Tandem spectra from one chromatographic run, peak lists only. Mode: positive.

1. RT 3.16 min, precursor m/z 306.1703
96.080 [2]; 205.085 [1]; 228.138 [1]; 256.133 [3]; 260.164 [2]; 262.216 [1]; 274.109 [1]; 274.143 [9]; 275.138 [1]; 288.126 [1];
288.159 [11]; 289.155 [3]; 306.171 [100]

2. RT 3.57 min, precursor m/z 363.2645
346.129 [1]; 346.164 [1]; 363.264 [100]

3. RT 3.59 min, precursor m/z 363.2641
363.200 [43]; 363.263 [100]

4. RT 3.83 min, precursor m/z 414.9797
337.067 [61]; 341.072 [95]; 397.132 [100]; 397.174 [88]

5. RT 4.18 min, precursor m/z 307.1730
185.136 [100]; 186.139 [8]; 307.173 [71]

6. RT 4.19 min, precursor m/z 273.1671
273.130 [3]; 273.166 [100]

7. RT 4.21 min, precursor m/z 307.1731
185.136 [100]; 186.139 [8]; 307.173 [77]

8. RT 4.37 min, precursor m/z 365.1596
199.111 [5]; 205.099 [5]; 217.105 [6]; 217.123 [5]; 231.099 [5]; 241.121 [5]; 243.102 [4]; 245.117 [8]; 255.102 [5]; 255.137 [7];
259.094 [6]; 259.132 [9]; 261.112 [4]; 269.117 [6]; 273.110 [8]; 273.147 [10]; 283.134 [9]; 287.127 [9]; 291.128 [7]; 301.111 [5];
301.145 [17]; 305.109 [6]; 305.146 [10]; 319.120 [7]; 319.157 [17]; 320.151 [5]; 321.130 [6]; 329.139 [11]; 333.106 [10]; 333.145 [20];
347.029 [5]; 347.110 [11]; 347.155 [26]; 347.197 [6]; 348.145 [5]; 365.155 [100]

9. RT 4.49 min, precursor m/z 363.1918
157.101 [1]; 189.091 [1]; 203.105 [1]; 215.106 [1]; 225.127 [1]; 229.121 [1]; 239.106 [1]; 241.122 [1]; 243.099 [1]; 243.137 [1];
253.121 [1]; 257.116 [2]; 257.152 [1]; 267.136 [1]; 271.098 [1]; 271.129 [1]; 273.112 [1]; 275.128 [1]; 285.109 [1]; 285.147 [1];
289.116 [1]; 289.143 [1]; 299.127 [2]; 299.163 [1]; 303.126 [2]; 317.104 [1]; 317.139 [3]; 319.155 [1]; 327.122 [1]; 327.160 [1];
331.126 [3]; 331.167 [2]; 335.152 [1]; 345.135 [4]; 345.173 [3]; 363.188 [100]

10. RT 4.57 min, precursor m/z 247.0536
145.101 [1]; 159.080 [1]; 159.117 [1]; 173.096 [1]; 187.075 [1]; 187.111 [1]; 201.090 [1]; 201.127 [1]; 205.085 [1]; 205.121 [1];
219.059 [1]; 219.098 [1]; 219.138 [1]; 227.049 [1]; 229.086 [1]; 229.099 [1]; 229.120 [1]; 241.065 [1]; 247.053 [100]

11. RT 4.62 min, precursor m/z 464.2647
100.075 [2]; 180.101 [3]; 234.148 [35]; 358.185 [21]; 464.260 [100]

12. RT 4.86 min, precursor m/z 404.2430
344.221 [87]; 404.239 [100]

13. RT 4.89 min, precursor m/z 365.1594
123.081 [4]; 135.081 [4]; 189.091 [4]; 203.105 [4]; 215.105 [4]; 217.122 [4]; 227.107 [5]; 229.121 [4]; 231.102 [5]; 231.137 [5];
241.122 [6]; 243.137 [4]; 245.116 [7]; 255.138 [5]; 259.094 [4]; 259.132 [8]; 273.110 [6]; 273.148 [8]; 277.141 [4]; 283.134 [7];
285.150 [4]; 287.124 [8]; 291.121 [6]; 301.110 [5]; 301.145 [13]; 305.142 [9]; 311.129 [5]; 315.126 [4]; 319.156 [13]; 329.139 [10];
333.092 [4]; 333.146 [8]; 347.113 [5]; 347.151 [22]; 347.187 [4]; 365.154 [100]

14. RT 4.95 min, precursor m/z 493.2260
95.049 [5]; 96.080 [6]; 123.080 [4]; 133.101 [5]; 135.080 [5]; 147.080 [4]; 151.075 [5]; 161.095 [5]; 163.074 [5]; 167.069 [5];
187.110 [4]; 189.091 [6]; 191.106 [7]; 205.085 [4]; 229.121 [4]; 257.152 [4]; 262.955 [5]; 269.115 [4]; 321.144 [4]; 331.078 [5];
341.173 [4]; 355.154 [5]; 369.166 [4]; 387.178 [4]; 415.176 [5]; 429.187 [5]; 431.162 [5]; 431.204 [6]; 433.191 [5]; 447.205 [4];
449.172 [10]; 449.299 [7]; 457.189 [9]; 461.134 [9]; 475.203 [14]; 493.220 [100]

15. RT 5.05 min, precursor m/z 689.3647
190.122 [26]; 191.126 [3]; 220.133 [11]; 221.135 [1]; 248.128 [24]; 249.131 [3]; 307.165 [3]; 533.286 [1]; 615.362 [19]; 616.365 [7];
689.363 [100]

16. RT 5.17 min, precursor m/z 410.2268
354.242 [5]; 392.216 [100]; 393.219 [11]; 410.226 [29]

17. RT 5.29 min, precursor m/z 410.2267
154.086 [1]; 310.174 [1]; 372.252 [2]; 373.255 [1]; 410.226 [100]

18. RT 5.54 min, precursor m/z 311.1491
97.064 [3]; 129.090 [3]; 173.096 [4]; 187.112 [5]; 191.106 [5]; 205.122 [20]; 215.106 [9]; 229.121 [3]; 233.117 [71]; 237.108 [3];
237.145 [5]; 247.132 [5]; 251.126 [15]; 261.111 [11]; 265.143 [100]; 279.120 [8]; 283.132 [4]; 283.169 [3]

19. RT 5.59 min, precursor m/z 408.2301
206.481 [3]; 408.229 [100]

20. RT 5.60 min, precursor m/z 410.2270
129.028 [1]; 154.086 [1]; 164.106 [1]; 208.133 [1]; 236.164 [1]; 310.174 [1]; 372.253 [1]; 410.227 [100]

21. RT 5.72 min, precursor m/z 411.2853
79.020 [3]; 109.064 [3]; 111.042 [3]; 113.059 [6]; 121.100 [3]; 133.100 [3]; 152.932 [4]; 175.111 [3]; 177.089 [3]; 181.026 [8];
181.085 [3]; 188.909 [72]; 189.089 [3]; 202.925 [5]; 203.105 [3]; 213.090 [3]; 217.121 [3]; 221.080 [3]; 230.919 [3]; 233.116 [3];
241.121 [4]; 245.115 [3]; 273.111 [3]; 287.125 [3]; 319.154 [3]; 332.951 [19]; 333.133 [4]; 351.146 [3]; 361.125 [3]; 365.176 [5];
367.170 [4]; 379.131 [5]; 383.183 [3]; 393.158 [3]; 393.275 [17]; 411.281 [100]

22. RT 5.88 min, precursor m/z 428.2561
252.159 [1]; 288.136 [1]; 392.279 [6]; 393.282 [2]; 428.255 [100]

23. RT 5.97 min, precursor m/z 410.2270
129.027 [1]; 154.086 [2]; 164.107 [1]; 236.164 [1]; 310.174 [1]; 372.252 [1]; 410.226 [100]

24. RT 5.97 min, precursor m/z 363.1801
175.112 [4]; 187.112 [3]; 215.106 [4]; 217.122 [5]; 225.127 [4]; 229.122 [7]; 233.115 [4]; 241.122 [4]; 243.101 [5]; 243.137 [6];
253.121 [4]; 257.115 [7]; 257.153 [6]; 271.094 [4]; 271.132 [7]; 271.169 [7]; 275.126 [4]; 281.152 [4]; 285.112 [6]; 285.147 [8];
289.142 [5]; 299.127 [4]; 299.163 [10]; 303.122 [8]; 303.156 [8]; 313.143 [4]; 317.139 [7]; 317.174 [12]; 319.155 [4]; 327.158 [10];
331.121 [4]; 331.157 [4]; 345.132 [7]; 345.168 [20]; 345.206 [4]; 363.175 [100]

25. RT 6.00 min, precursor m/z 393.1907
119.085 [4]; 173.097 [5]; 177.092 [5]; 191.106 [4]; 203.106 [5]; 229.123 [5]; 245.118 [5]; 255.103 [5]; 255.139 [6]; 269.118 [5];
269.152 [6]; 273.110 [6]; 273.149 [5]; 283.133 [6]; 287.131 [6]; 287.162 [6]; 297.149 [6]; 301.144 [7]; 301.180 [5]; 311.164 [5];
315.123 [7]; 315.159 [11]; 319.155 [6]; 329.139 [5]; 329.175 [8]; 333.133 [8]; 333.171 [7]; 347.153 [6]; 347.188 [7]; 349.163 [7];
357.169 [8]; 361.125 [9]; 361.168 [6]; 375.136 [9]; 375.180 [14]; 393.187 [100]

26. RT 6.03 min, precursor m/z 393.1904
109.064 [5]; 135.080 [5]; 187.111 [5]; 189.124 [8]; 227.106 [5]; 229.120 [5]; 231.101 [5]; 245.116 [7]; 255.137 [7]; 259.130 [6];
269.116 [5]; 269.155 [5]; 273.147 [6]; 287.126 [7]; 287.164 [6]; 297.147 [7]; 301.143 [7]; 311.164 [5]; 315.122 [6]; 315.158 [13];
319.156 [7]; 329.137 [6]; 329.174 [8]; 331.152 [6]; 333.132 [13]; 333.170 [10]; 343.153 [6]; 347.148 [5]; 347.185 [8]; 349.164 [7];
357.166 [8]; 361.123 [9]; 361.163 [8]; 375.135 [7]; 375.179 [14]; 393.185 [100]

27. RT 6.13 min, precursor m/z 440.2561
154.086 [3]; 311.181 [4]; 408.229 [100]

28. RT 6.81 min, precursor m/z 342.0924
142.990 [9]; 170.162 [10]; 175.111 [11]; 176.115 [12]; 196.169 [100]; 225.159 [12]; 268.137 [17]; 282.115 [13]; 296.169 [10]; 314.141 [11];
324.083 [31]; 324.123 [24]; 324.159 [42]; 324.199 [23]; 335.999 [10]

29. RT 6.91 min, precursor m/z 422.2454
390.218 [100]; 391.222 [16]; 422.245 [23]

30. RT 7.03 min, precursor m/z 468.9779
169.013 [6]; 174.067 [13]; 175.075 [5]; 176.078 [1]; 186.015 [2]; 300.971 [1]; 326.951 [1]; 342.072 [1]; 468.977 [100]

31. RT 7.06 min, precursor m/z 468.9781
169.013 [6]; 174.067 [12]; 175.075 [5]; 176.078 [1]; 186.016 [2]; 300.971 [1]; 324.062 [1]; 326.951 [1]; 342.073 [1]; 452.255 [1];
468.977 [100]

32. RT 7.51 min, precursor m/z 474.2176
109.100 [1]; 142.086 [5]; 235.117 [1]; 333.904 [1]; 352.202 [13]; 370.213 [30]; 400.174 [2]; 402.215 [1]; 438.190 [1]; 456.204 [15];
474.215 [100]

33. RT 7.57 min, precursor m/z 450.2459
62.997 [2]; 167.868 [2]; 196.169 [9]; 199.093 [3]; 230.792 [3]; 344.315 [3]; 379.249 [3]; 395.685 [3]; 395.894 [3]; 399.046 [3];
406.365 [7]; 432.001 [4]; 432.348 [4]; 450.252 [100]

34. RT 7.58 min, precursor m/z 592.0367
96.080 [6]; 240.115 [4]; 258.125 [25]; 260.121 [4]; 354.137 [7]; 372.148 [100]; 373.151 [7]; 374.145 [38]; 411.979 [3]; 429.992 [4];
454.071 [7]; 574.024 [5]; 592.035 [40]

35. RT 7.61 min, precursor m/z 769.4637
673.417 [3]; 674.412 [2]; 691.428 [12]; 692.433 [6]; 709.439 [44]; 710.443 [30]; 711.440 [2]; 751.447 [7]; 752.452 [3]; 769.461 [100]

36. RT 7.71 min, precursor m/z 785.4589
53.962 [4]; 56.008 [4]; 56.993 [4]; 68.044 [4]; 86.063 [4]; 92.066 [4]; 107.012 [4]; 113.000 [4]; 176.039 [4]; 183.886 [5];
186.130 [5]; 236.148 [5]; 237.150 [8]; 402.385 [5]; 490.439 [4]; 496.252 [5]; 511.335 [14]; 529.349 [11]; 689.403 [14]; 707.420 [35];
725.436 [80]; 767.429 [17]; 785.459 [100]

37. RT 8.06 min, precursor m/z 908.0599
144.102 [3]; 236.149 [18]; 290.159 [5]; 506.310 [24]; 508.325 [3]; 524.321 [100]; 526.336 [7]; 652.228 [6]

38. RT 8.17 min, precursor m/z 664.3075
138.091 [4]; 156.101 [100]; 294.204 [7]; 338.228 [8]; 350.268 [4]; 378.264 [5]; 482.359 [5]; 500.372 [11]; 518.381 [26]; 536.319 [11]

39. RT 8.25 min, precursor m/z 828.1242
346.184 [8]; 386.215 [6]; 412.229 [4]; 466.278 [12]; 536.320 [100]; 538.336 [35]; 572.297 [7]; 664.225 [3]

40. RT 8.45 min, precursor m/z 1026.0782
132.101 [9]; 190.106 [5]; 192.123 [3]; 248.147 [3]; 320.169 [4]; 360.202 [4]; 440.263 [12]; 482.272 [8]; 536.318 [6]; 606.361 [100];
608.377 [40]; 642.335 [6]; 734.275 [5]; 770.251 [4]

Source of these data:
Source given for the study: environmental samples
MS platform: LTQ Orbitrap Elite
This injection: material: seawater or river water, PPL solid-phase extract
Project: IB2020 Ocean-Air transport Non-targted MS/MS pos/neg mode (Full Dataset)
